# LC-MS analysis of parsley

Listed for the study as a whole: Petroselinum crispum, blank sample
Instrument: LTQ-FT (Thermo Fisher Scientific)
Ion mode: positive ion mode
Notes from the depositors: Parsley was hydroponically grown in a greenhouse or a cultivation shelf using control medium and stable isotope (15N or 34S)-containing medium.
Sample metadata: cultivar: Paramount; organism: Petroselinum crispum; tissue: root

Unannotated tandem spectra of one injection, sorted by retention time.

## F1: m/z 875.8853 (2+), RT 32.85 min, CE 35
ions <- data.frame(Mz = c(405.787, 478.413, 484.277, 502.231, 589.325, 601.198, 607.357, 611.575, 684.099, 694.180, 702.380, 706.584, 755.174, 819.782, 825.133, 828.018, 830.353, 857.275, 858.237, 858.908, 921.647, 941.162, 987.768, 1027.589, 1045.421, 1049.578, 1126.511, 1132.655, 1133.646, 1143.067, 1144.290, 1150.806, 1249.975, 1273.429, 1360.728, 1461.277),
  intensity = c(103, 473, 85, 275, 151, 493, 545, 73, 78, 91, 194, 185, 68, 151, 84, 105, 93, 663, 701, 118, 307, 68, 81, 75, 167, 191, 664, 158, 125, 76, 133, 1000, 91, 245, 82, 169))

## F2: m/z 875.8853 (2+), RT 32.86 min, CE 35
ions <- data.frame(Mz = c(318.219, 391.450, 478.333, 502.135, 589.443, 601.289, 607.388, 652.036, 684.295, 702.346, 706.556, 807.697, 810.867, 819.370, 829.937, 858.206, 859.192, 903.750, 904.713, 921.669, 944.695, 1045.548, 1049.824, 1126.512, 1127.526, 1132.784, 1133.769, 1144.404, 1150.671, 1151.550, 1249.716, 1256.220, 1273.606, 1320.698, 1360.667, 1443.608),
  intensity = c(71, 74, 406, 267, 153, 602, 415, 61, 69, 207, 144, 74, 148, 167, 63, 764, 52, 51, 55, 385, 72, 178, 187, 372, 73, 90, 117, 182, 1000, 133, 100, 95, 362, 52, 66, 91))

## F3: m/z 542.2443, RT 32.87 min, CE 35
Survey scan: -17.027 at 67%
ions <- data.frame(Mz = c(201.229, 218.212, 274.802, 314.126, 321.069, 324.907, 339.046, 344.387, 347.392, 358.261, 363.325, 365.325, 366.324, 373.264, 377.234, 380.296, 381.242, 395.354, 419.325, 429.796, 430.415, 436.430, 443.787, 448.394, 451.975, 489.040, 494.426, 498.484, 507.290, 510.878, 511.766, 516.850, 520.300, 524.372, 525.143, 533.050),
  intensity = c(30, 109, 43, 44, 37, 49, 40, 45, 57, 106, 177, 56, 35, 42, 57, 118, 197, 38, 42, 455, 98, 276, 58, 133, 57, 34, 206, 103, 368, 32, 75, 87, 44, 573, 1000, 58))

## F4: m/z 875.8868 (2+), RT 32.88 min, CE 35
ions <- data.frame(Mz = c(353.192, 478.392, 488.332, 502.194, 583.273, 589.388, 601.361, 607.542, 684.251, 702.378, 743.097, 810.740, 819.695, 828.259, 830.368, 854.870, 857.300, 857.935, 858.573, 859.364, 921.654, 1014.444, 1031.825, 1045.611, 1108.701, 1115.792, 1126.507, 1132.557, 1133.952, 1144.402, 1150.634, 1232.547, 1249.990, 1271.815, 1273.282, 1342.842),
  intensity = c(135, 673, 171, 270, 243, 259, 792, 777, 132, 373, 109, 147, 165, 120, 123, 111, 667, 1000, 508, 156, 601, 172, 211, 252, 139, 113, 651, 311, 281, 261, 814, 131, 250, 117, 575, 120))

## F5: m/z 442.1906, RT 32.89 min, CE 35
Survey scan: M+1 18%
ions <- data.frame(Mz = c(162.962, 213.195, 302.750, 320.162, 321.011, 326.317, 328.278, 338.319, 338.946, 355.949, 367.938, 374.108, 423.416, 424.513),
  intensity = c(41, 53, 33, 87, 494, 82, 60, 139, 1000, 35, 21, 44, 33, 53))

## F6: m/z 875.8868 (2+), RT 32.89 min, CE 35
ions <- data.frame(Mz = c(391.327, 430.960, 478.325, 488.321, 502.276, 571.217, 589.409, 601.167, 607.469, 684.162, 702.281, 706.602, 807.590, 810.722, 819.430, 830.332, 857.935, 858.567, 903.517, 921.645, 922.560, 944.643, 1031.649, 1045.478, 1049.448, 1126.545, 1132.686, 1133.749, 1134.760, 1144.217, 1150.714, 1151.741, 1249.685, 1273.548, 1360.524, 1443.591),
  intensity = c(125, 63, 707, 81, 455, 66, 125, 887, 644, 62, 184, 119, 204, 116, 245, 108, 673, 235, 88, 519, 66, 140, 75, 83, 104, 668, 216, 158, 67, 329, 1000, 132, 75, 433, 132, 142))

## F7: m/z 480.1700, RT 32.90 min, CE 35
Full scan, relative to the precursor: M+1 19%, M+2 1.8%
ions <- data.frame(Mz = c(168.948, 177.205, 197.887, 223.069, 265.114, 284.198, 293.281, 295.310, 300.986, 302.013, 304.345, 311.317, 312.348, 333.179, 349.807, 352.194, 359.396, 360.216, 361.223, 391.420, 395.360, 401.270, 419.189, 420.802, 423.746, 424.359, 426.948, 436.733, 437.438, 444.086, 445.104, 446.242, 454.141, 462.465, 463.309, 463.936),
  intensity = c(57, 92, 62, 64, 73, 59, 80, 93, 120, 211, 82, 133, 68, 121, 164, 304, 69, 58, 52, 60, 81, 51, 62, 54, 86, 55, 66, 97, 73, 114, 108, 66, 203, 654, 1000, 204))

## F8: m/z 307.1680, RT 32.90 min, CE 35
ions <- data.frame(Mz = c(215.122, 243.147, 262.116, 289.157),
  intensity = c(545, 1000, 95, 40))

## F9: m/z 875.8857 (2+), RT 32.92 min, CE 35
ions <- data.frame(Mz = c(430.973, 478.336, 502.150, 508.856, 589.412, 601.210, 607.389, 702.426, 755.228, 764.278, 775.858, 806.810, 810.578, 815.284, 819.401, 839.095, 848.788, 857.863, 865.165, 867.166, 903.605, 904.781, 921.658, 981.594, 1049.568, 1108.867, 1126.552, 1132.766, 1133.947, 1144.327, 1150.730, 1249.824, 1255.787, 1256.675, 1273.493, 1360.585),
  intensity = c(113, 606, 421, 79, 120, 707, 255, 201, 79, 85, 185, 67, 182, 93, 155, 66, 91, 1000, 74, 65, 88, 100, 452, 64, 133, 82, 349, 289, 129, 207, 871, 89, 82, 75, 373, 97))

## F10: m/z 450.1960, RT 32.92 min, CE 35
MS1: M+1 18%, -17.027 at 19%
ions <- data.frame(Mz = c(145.066, 150.056, 162.908, 169.115, 175.053, 180.908, 187.033, 199.052, 205.000, 217.136, 223.051, 229.108, 234.268, 235.052, 240.933, 247.159, 252.149, 252.823, 259.044, 265.062, 270.078, 270.943, 277.024, 286.914, 292.988, 295.152, 301.006, 318.229, 319.660, 329.182, 343.386, 406.237, 413.321, 431.304, 432.297, 433.003),
  intensity = c(969, 42, 366, 34, 118, 55, 119, 68, 244, 1000, 38, 130, 91, 859, 59, 185, 128, 355, 203, 326, 61, 142, 28, 25, 30, 294, 583, 69, 30, 114, 29, 39, 48, 124, 343, 370))

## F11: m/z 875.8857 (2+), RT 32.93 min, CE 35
ions <- data.frame(Mz = c(391.259, 478.434, 502.275, 589.479, 601.178, 602.297, 607.384, 660.927, 684.254, 702.304, 706.586, 810.513, 819.491, 830.217, 848.914, 858.008, 858.991, 903.570, 921.559, 922.489, 944.578, 1045.565, 1049.569, 1126.450, 1127.648, 1132.661, 1133.606, 1144.438, 1150.685, 1151.674, 1249.885, 1255.716, 1273.513, 1360.620, 1443.486, 1461.315),
  intensity = c(137, 639, 224, 118, 664, 94, 545, 97, 96, 152, 111, 75, 192, 159, 70, 1000, 229, 94, 525, 91, 79, 146, 99, 498, 130, 156, 110, 326, 998, 86, 156, 95, 410, 99, 122, 68))

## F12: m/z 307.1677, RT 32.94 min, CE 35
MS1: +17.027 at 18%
ions <- data.frame(Mz = c(215.192, 243.129, 262.216, 289.066),
  intensity = c(510, 1000, 93, 40))

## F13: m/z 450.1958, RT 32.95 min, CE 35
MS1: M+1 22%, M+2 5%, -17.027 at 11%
ions <- data.frame(Mz = c(144.951, 150.069, 162.935, 175.031, 179.024, 186.991, 199.108, 204.996, 217.045, 223.026, 229.062, 234.912, 240.769, 247.028, 252.116, 252.850, 258.084, 258.916, 265.050, 270.177, 270.919, 276.915, 289.080, 295.056, 301.168, 318.166, 325.152, 328.663, 329.280, 431.173, 432.056, 432.915),
  intensity = c(935, 75, 371, 106, 32, 108, 42, 243, 885, 24, 126, 1000, 20, 205, 85, 354, 40, 266, 284, 31, 177, 21, 33, 388, 316, 105, 41, 21, 32, 93, 93, 397))

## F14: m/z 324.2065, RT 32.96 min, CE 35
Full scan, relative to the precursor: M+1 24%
ions <- data.frame(Mz = c(212.113, 268.154, 306.145),
  intensity = c(34, 1000, 132))

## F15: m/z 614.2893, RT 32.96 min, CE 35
ions <- data.frame(Mz = c(189.184, 244.156, 253.118, 287.893, 336.658, 362.221, 367.309, 371.323, 383.229, 392.407, 400.257, 406.073, 411.269, 423.205, 426.814, 434.187, 446.355, 453.312, 460.551, 466.068, 482.503, 484.478, 498.586, 507.241, 523.674, 538.222, 539.328, 549.823, 569.708, 577.163, 578.044, 593.858, 595.371, 596.341, 597.273, 605.245),
  intensity = c(187, 125, 151, 372, 140, 124, 1000, 145, 181, 183, 243, 199, 357, 159, 213, 129, 123, 203, 128, 218, 579, 133, 491, 116, 188, 164, 257, 313, 133, 257, 227, 618, 454, 759, 146, 288))

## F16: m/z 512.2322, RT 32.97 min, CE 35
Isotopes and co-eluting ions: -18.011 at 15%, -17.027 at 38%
ions <- data.frame(Mz = c(204.962, 233.226, 290.223, 297.191, 299.228, 308.058, 312.318, 315.276, 317.272, 318.223, 332.880, 335.295, 347.306, 348.273, 349.309, 368.207, 373.043, 382.355, 398.357, 407.156, 422.298, 431.411, 437.219, 449.414, 450.359, 452.197, 463.991, 466.205, 468.459, 475.999, 477.111, 489.550, 494.170, 495.026, 498.916, 503.976),
  intensity = c(42, 77, 56, 60, 43, 155, 217, 123, 65, 72, 87, 160, 81, 42, 58, 46, 161, 73, 41, 59, 45, 61, 79, 68, 136, 41, 88, 128, 218, 79, 71, 133, 1000, 212, 71, 43))

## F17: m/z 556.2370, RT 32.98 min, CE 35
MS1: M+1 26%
ions <- data.frame(Mz = c(187.118, 218.145, 272.155, 273.785, 291.344, 309.150, 323.241, 325.392, 327.082, 341.117, 357.224, 358.327, 359.289, 386.786, 392.310, 393.209, 394.173, 397.368, 406.268, 417.227, 436.484, 452.285, 463.989, 477.938, 479.876, 493.918, 503.404, 507.807, 512.308, 527.360, 531.984, 534.790, 537.997, 538.672, 540.013, 546.894),
  intensity = c(38, 49, 64, 24, 25, 56, 74, 42, 38, 725, 43, 30, 49, 55, 58, 43, 47, 64, 37, 40, 43, 39, 25, 76, 45, 42, 49, 27, 38, 36, 62, 32, 1000, 101, 27, 57))

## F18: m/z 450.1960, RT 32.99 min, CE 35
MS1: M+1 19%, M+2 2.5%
ions <- data.frame(Mz = c(132.916, 144.976, 150.079, 162.186, 163.044, 175.099, 180.936, 187.155, 199.079, 205.006, 217.065, 222.870, 229.057, 235.106, 241.025, 247.122, 251.735, 252.754, 258.297, 258.982, 265.014, 270.217, 270.880, 277.138, 282.931, 295.007, 300.293, 300.956, 318.121, 324.967, 329.253, 379.058, 413.460, 431.270, 432.313, 433.042),
  intensity = c(25, 984, 71, 75, 335, 116, 71, 114, 57, 223, 1000, 26, 118, 903, 66, 238, 42, 421, 125, 240, 365, 69, 145, 45, 38, 445, 54, 528, 102, 26, 46, 33, 45, 93, 204, 263))

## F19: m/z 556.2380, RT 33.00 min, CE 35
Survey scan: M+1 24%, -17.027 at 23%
ions <- data.frame(Mz = c(185.994, 247.126, 291.112, 308.147, 309.340, 319.053, 323.329, 325.204, 326.950, 329.127, 339.794, 341.173, 345.277, 358.443, 375.657, 380.436, 388.249, 394.447, 407.047, 409.300, 422.367, 458.377, 491.876, 495.247, 501.436, 502.911, 510.873, 512.128, 519.892, 521.328, 524.688, 533.857, 537.963, 538.950, 540.759),
  intensity = c(30, 27, 31, 36, 42, 28, 50, 50, 34, 32, 32, 721, 20, 118, 29, 135, 59, 26, 31, 34, 29, 42, 44, 29, 21, 63, 27, 29, 77, 22, 147, 39, 1000, 64, 65))

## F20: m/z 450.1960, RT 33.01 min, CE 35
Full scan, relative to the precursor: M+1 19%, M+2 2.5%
ions <- data.frame(Mz = c(145.011, 146.099, 150.006, 162.989, 163.994, 174.998, 186.945, 204.958, 206.037, 217.028, 218.127, 228.928, 234.882, 235.955, 241.301, 247.047, 252.101, 252.794, 253.800, 258.273, 258.902, 265.079, 266.190, 270.271, 270.918, 294.958, 296.063, 300.351, 300.960, 301.924, 318.244, 396.862, 414.211, 432.152, 433.015, 442.049),
  intensity = c(982, 135, 49, 344, 52, 130, 70, 246, 47, 866, 164, 91, 1000, 156, 65, 161, 158, 393, 74, 120, 224, 235, 46, 100, 130, 449, 40, 102, 461, 112, 117, 49, 43, 109, 295, 40))

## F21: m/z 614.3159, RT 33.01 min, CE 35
ions <- data.frame(Mz = c(198.970, 277.139, 309.746, 313.903, 338.277, 342.316, 351.346, 367.269, 369.339, 371.274, 376.204, 416.369, 429.295, 439.533, 446.292, 451.412, 452.105, 474.865, 481.193, 484.504, 485.344, 498.256, 511.543, 532.802, 533.553, 536.753, 539.563, 542.023, 554.353, 566.334, 587.554, 590.852, 595.534, 596.337, 599.409, 604.710),
  intensity = c(143, 179, 167, 203, 150, 590, 135, 520, 125, 113, 175, 211, 121, 165, 172, 181, 150, 295, 118, 137, 130, 377, 115, 124, 344, 105, 339, 298, 140, 132, 406, 201, 491, 818, 1000, 175))

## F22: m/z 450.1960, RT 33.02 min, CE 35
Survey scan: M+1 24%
ions <- data.frame(Mz = c(144.976, 145.983, 149.976, 162.799, 175.076, 181.075, 187.004, 204.963, 206.099, 217.052, 218.147, 229.106, 234.938, 236.008, 240.924, 247.033, 248.119, 252.192, 252.858, 253.842, 258.726, 259.967, 265.011, 266.023, 269.789, 270.744, 276.824, 295.004, 296.069, 300.326, 300.975, 301.990, 318.244, 432.380, 433.072, 434.042),
  intensity = c(965, 143, 49, 392, 110, 51, 80, 226, 42, 806, 160, 102, 1000, 180, 66, 162, 28, 196, 292, 36, 303, 28, 215, 49, 35, 262, 43, 393, 52, 72, 529, 73, 69, 201, 262, 32))

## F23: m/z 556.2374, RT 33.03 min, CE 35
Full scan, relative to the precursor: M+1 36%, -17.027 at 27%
ions <- data.frame(Mz = c(173.907, 201.032, 245.120, 270.262, 271.101, 272.083, 285.216, 290.193, 305.116, 306.201, 308.158, 312.816, 329.308, 341.126, 345.334, 358.126, 359.141, 393.809, 409.314, 424.440, 427.360, 441.654, 454.240, 462.389, 476.122, 482.745, 487.340, 492.027, 493.502, 494.470, 503.136, 510.485, 537.936, 538.835, 539.813, 546.999),
  intensity = c(38, 57, 32, 64, 49, 41, 52, 37, 57, 42, 68, 70, 64, 965, 30, 71, 55, 46, 87, 92, 38, 44, 43, 36, 40, 32, 36, 157, 36, 32, 73, 39, 1000, 37, 87, 53))

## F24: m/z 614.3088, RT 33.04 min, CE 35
ions <- data.frame(Mz = c(188.132, 331.317, 341.395, 348.068, 363.145, 366.065, 368.341, 388.144, 403.244, 406.326, 415.408, 419.376, 434.090, 437.368, 448.432, 451.409, 452.085, 466.253, 485.319, 490.997, 501.366, 503.322, 539.437, 547.388, 549.929, 552.373, 556.321, 563.734, 565.177, 570.044, 577.439, 582.001, 584.368, 595.550, 596.533, 597.216),
  intensity = c(122, 227, 118, 259, 298, 141, 204, 127, 116, 211, 177, 145, 323, 194, 457, 119, 588, 159, 181, 268, 263, 231, 370, 151, 127, 145, 183, 461, 179, 205, 122, 272, 114, 208, 1000, 379))

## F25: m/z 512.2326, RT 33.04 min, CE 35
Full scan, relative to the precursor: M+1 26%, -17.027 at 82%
ions <- data.frame(Mz = c(200.950, 212.881, 216.996, 243.212, 259.024, 263.987, 297.283, 308.098, 315.323, 319.239, 323.760, 328.193, 333.199, 335.224, 349.303, 351.338, 357.392, 361.311, 364.311, 372.907, 383.080, 387.033, 432.289, 448.288, 450.096, 455.919, 463.671, 466.451, 468.843, 476.030, 481.428, 494.271, 495.297, 498.068, 499.168, 503.000),
  intensity = c(49, 52, 62, 35, 44, 59, 54, 35, 43, 35, 51, 67, 45, 140, 233, 36, 37, 28, 83, 38, 93, 55, 28, 27, 114, 27, 98, 74, 40, 124, 45, 1000, 149, 57, 71, 33))

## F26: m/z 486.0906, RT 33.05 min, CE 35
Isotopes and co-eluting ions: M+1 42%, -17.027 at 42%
ions <- data.frame(Mz = c(206.940, 248.082, 248.972, 266.131, 287.705, 317.131, 318.255, 323.148, 324.025, 335.171, 345.956, 353.035, 354.073, 371.282, 388.882, 406.151, 432.986, 456.208, 467.343, 468.244, 468.926),
  intensity = c(29, 27, 21, 194, 26, 1000, 163, 49, 21, 24, 59, 96, 131, 24, 54, 991, 105, 37, 92, 123, 62))

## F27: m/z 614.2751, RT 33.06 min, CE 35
ions <- data.frame(Mz = c(315.166, 330.832, 346.005, 348.034, 367.324, 368.188, 372.692, 376.075, 406.156, 415.288, 432.407, 445.288, 446.318, 447.435, 451.353, 452.390, 458.744, 465.211, 467.326, 477.085, 481.494, 482.462, 483.772, 496.435, 499.317, 500.342, 505.194, 522.640, 533.676, 550.302, 568.473, 572.904, 581.480, 595.941, 596.665, 604.673),
  intensity = c(296, 382, 272, 199, 1000, 257, 165, 251, 247, 190, 219, 271, 429, 210, 933, 301, 182, 345, 688, 208, 268, 489, 230, 356, 354, 190, 310, 196, 667, 170, 610, 227, 857, 982, 960, 224))

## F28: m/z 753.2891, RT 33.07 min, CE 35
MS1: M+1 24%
ions <- data.frame(Mz = c(223.004, 260.809, 308.302, 316.759, 360.149, 392.312, 441.214, 468.978, 474.736, 483.361, 491.265, 502.212, 506.604, 524.256, 549.442, 562.580, 563.731, 573.129, 576.477, 577.309, 579.019, 590.699, 591.567, 598.196, 606.594, 620.561, 624.186, 629.479, 632.390, 634.852, 654.719, 671.731, 673.125, 698.634, 725.631, 735.069),
  intensity = c(123, 273, 233, 590, 215, 134, 209, 180, 754, 163, 257, 203, 316, 140, 157, 124, 217, 950, 226, 223, 338, 904, 219, 128, 145, 401, 441, 600, 344, 504, 169, 263, 1000, 553, 588, 169))

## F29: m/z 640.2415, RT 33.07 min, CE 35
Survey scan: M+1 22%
ions <- data.frame(Mz = c(283.132, 301.024, 308.134, 328.366, 331.175, 342.198, 348.292, 349.081, 400.255, 405.215, 409.396, 419.312, 426.174, 426.961, 441.274, 445.070, 447.346, 478.327, 489.662, 490.897, 493.077, 511.198, 517.617, 521.199, 535.391, 547.062, 557.672, 559.133, 567.757, 594.493, 596.644, 597.773, 599.437, 603.618, 621.070, 622.332),
  intensity = c(177, 120, 95, 83, 161, 87, 79, 178, 74, 102, 92, 91, 157, 112, 57, 382, 96, 602, 97, 1000, 62, 329, 73, 100, 98, 98, 80, 68, 113, 61, 112, 76, 99, 80, 244, 590))

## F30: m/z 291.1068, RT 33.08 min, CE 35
ions <- data.frame(Mz = c(109.088, 126.954, 138.930, 147.050, 159.065, 163.105, 169.041, 174.809, 183.161, 195.089, 199.023, 203.002, 217.161, 220.108, 221.020, 221.789, 228.173, 230.953, 233.081, 234.918, 242.990, 245.217, 247.114, 248.146, 255.281, 259.109, 262.006, 263.219, 272.212, 273.155, 276.116, 282.081),
  intensity = c(27, 56, 22, 21, 25, 40, 89, 26, 29, 28, 24, 28, 58, 31, 52, 24, 25, 447, 67, 51, 49, 196, 28, 65, 26, 101, 38, 188, 138, 1000, 185, 69))

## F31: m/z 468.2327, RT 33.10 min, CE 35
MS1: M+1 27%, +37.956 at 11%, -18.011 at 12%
ions <- data.frame(Mz = c(260.150, 278.202, 347.206, 422.257),
  intensity = c(1000, 30, 75, 179))

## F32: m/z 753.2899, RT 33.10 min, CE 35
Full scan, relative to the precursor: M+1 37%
ions <- data.frame(Mz = c(216.265, 265.098, 277.204, 283.769, 295.806, 308.824, 401.463, 411.484, 444.440, 456.988, 472.550, 474.021, 523.298, 573.361, 577.413, 579.419, 587.949, 590.901, 592.453, 593.869, 603.139, 614.717, 619.173, 624.324, 659.571, 666.341, 667.311, 672.544, 692.366, 709.739, 725.594, 727.007, 730.958, 734.129, 735.468, 745.269),
  intensity = c(67, 57, 82, 106, 264, 173, 109, 104, 64, 107, 140, 61, 45, 233, 118, 64, 145, 1000, 213, 149, 138, 274, 97, 96, 80, 64, 77, 119, 79, 105, 160, 123, 314, 133, 360, 48))

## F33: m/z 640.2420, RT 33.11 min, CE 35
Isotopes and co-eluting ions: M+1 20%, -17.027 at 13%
ions <- data.frame(Mz = c(225.972, 230.062, 283.142, 298.323, 308.115, 331.215, 341.143, 426.738, 435.191, 444.205, 445.054, 460.352, 473.431, 474.678, 476.854, 478.209, 489.194, 490.771, 491.462, 495.223, 511.552, 535.427, 540.561, 545.755, 559.259, 567.390, 576.203, 577.371, 579.047, 579.799, 594.025, 596.542, 611.268, 618.652, 621.465, 622.271),
  intensity = c(35, 36, 82, 38, 45, 71, 77, 125, 73, 49, 302, 120, 52, 31, 83, 295, 50, 1000, 54, 52, 33, 41, 32, 56, 29, 72, 68, 98, 67, 39, 30, 91, 71, 61, 317, 117))

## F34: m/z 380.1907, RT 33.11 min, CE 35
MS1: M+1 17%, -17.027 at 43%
ions <- data.frame(Mz = c(112.096, 125.050, 129.155, 155.125, 165.174, 182.849, 200.881, 204.207, 216.131, 217.158, 218.263, 219.170, 233.105, 234.153, 237.249, 247.189, 251.311, 260.318, 286.086, 287.270, 305.328, 306.264, 309.233, 318.321, 320.277, 332.100, 334.173, 338.948, 344.360, 362.359, 363.003, 371.022, 371.915),
  intensity = c(32, 198, 94, 24, 29, 38, 740, 22, 33, 80, 49, 33, 40, 27, 20, 97, 25, 25, 74, 34, 413, 107, 22, 45, 39, 44, 107, 23, 33, 1000, 288, 59, 22))

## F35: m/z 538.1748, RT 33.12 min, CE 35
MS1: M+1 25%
ions <- data.frame(Mz = c(158.980, 165.089, 177.061, 185.100, 219.153, 232.093, 237.136, 240.936, 246.249, 248.923, 254.205, 273.087, 273.936, 293.365, 312.147, 341.168, 353.054, 358.850, 363.243, 370.325, 373.268, 376.227, 405.353, 409.232, 424.093, 434.381, 474.067, 477.248, 481.070, 482.676, 501.246, 507.266, 511.275, 513.249, 519.355, 520.430),
  intensity = c(91, 172, 89, 82, 126, 118, 172, 84, 138, 269, 113, 344, 103, 84, 215, 256, 210, 102, 138, 281, 103, 344, 112, 154, 297, 133, 339, 121, 134, 112, 195, 210, 273, 221, 450, 1000))

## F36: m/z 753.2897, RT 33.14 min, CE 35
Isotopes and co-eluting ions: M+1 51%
ions <- data.frame(Mz = c(249.227, 307.091, 315.975, 319.035, 366.347, 412.985, 417.198, 437.193, 487.247, 503.438, 515.350, 521.034, 528.957, 544.058, 554.546, 573.270, 577.488, 580.989, 588.579, 591.140, 591.764, 622.178, 624.279, 633.792, 643.411, 673.565, 678.198, 688.143, 693.136, 706.527, 709.291, 712.765, 724.320, 735.352, 736.697, 743.420),
  intensity = c(113, 106, 82, 69, 106, 67, 97, 136, 151, 82, 82, 115, 139, 91, 253, 76, 91, 177, 98, 1000, 191, 116, 382, 203, 158, 130, 78, 186, 100, 100, 120, 253, 121, 526, 94, 106))

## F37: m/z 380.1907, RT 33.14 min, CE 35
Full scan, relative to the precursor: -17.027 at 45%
ions <- data.frame(Mz = c(112.132, 125.046, 129.052, 183.076, 200.984, 216.169, 217.093, 219.106, 234.141, 247.275, 286.172, 305.176, 306.241, 315.315, 319.196, 320.101, 329.206, 333.905, 344.260, 347.122, 347.806, 350.039, 361.257, 362.391, 363.185, 366.375, 372.910),
  intensity = c(37, 234, 118, 22, 366, 143, 46, 37, 20, 23, 110, 390, 72, 42, 28, 24, 37, 41, 35, 59, 28, 24, 192, 1000, 126, 27, 31))

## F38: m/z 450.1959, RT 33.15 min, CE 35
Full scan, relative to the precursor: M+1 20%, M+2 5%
ions <- data.frame(Mz = c(145.014, 146.058, 150.069, 162.860, 164.094, 175.045, 180.894, 187.088, 199.036, 204.995, 217.052, 218.019, 229.048, 234.958, 236.115, 240.924, 247.095, 248.067, 251.884, 252.783, 258.857, 265.174, 270.786, 294.944, 296.133, 300.892, 301.982, 311.133, 318.114, 329.134, 341.092, 379.255, 380.383, 432.410, 433.169, 433.891),
  intensity = c(1000, 204, 114, 387, 62, 128, 123, 123, 65, 156, 838, 242, 81, 982, 188, 58, 160, 64, 122, 333, 253, 236, 202, 398, 79, 395, 137, 76, 98, 82, 63, 230, 77, 320, 250, 195))

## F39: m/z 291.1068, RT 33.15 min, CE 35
ions <- data.frame(Mz = c(121.974, 127.007, 129.868, 147.149, 153.009, 161.152, 163.130, 168.126, 169.111, 177.182, 187.125, 189.069, 201.115, 205.070, 214.953, 217.179, 217.881, 218.916, 227.225, 231.049, 245.152, 246.285, 247.218, 250.009, 255.278, 259.249, 260.215, 261.054, 262.107, 263.155, 265.292, 269.146, 272.157, 273.093, 274.120, 276.119),
  intensity = c(58, 118, 31, 40, 42, 27, 46, 40, 132, 44, 29, 73, 37, 73, 36, 123, 64, 33, 50, 415, 240, 84, 107, 27, 54, 30, 29, 50, 30, 225, 26, 31, 265, 1000, 110, 107))

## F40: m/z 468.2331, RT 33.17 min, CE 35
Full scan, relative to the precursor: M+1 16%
ions <- data.frame(Mz = c(260.238, 278.191, 347.262, 422.212),
  intensity = c(1000, 27, 49, 174))
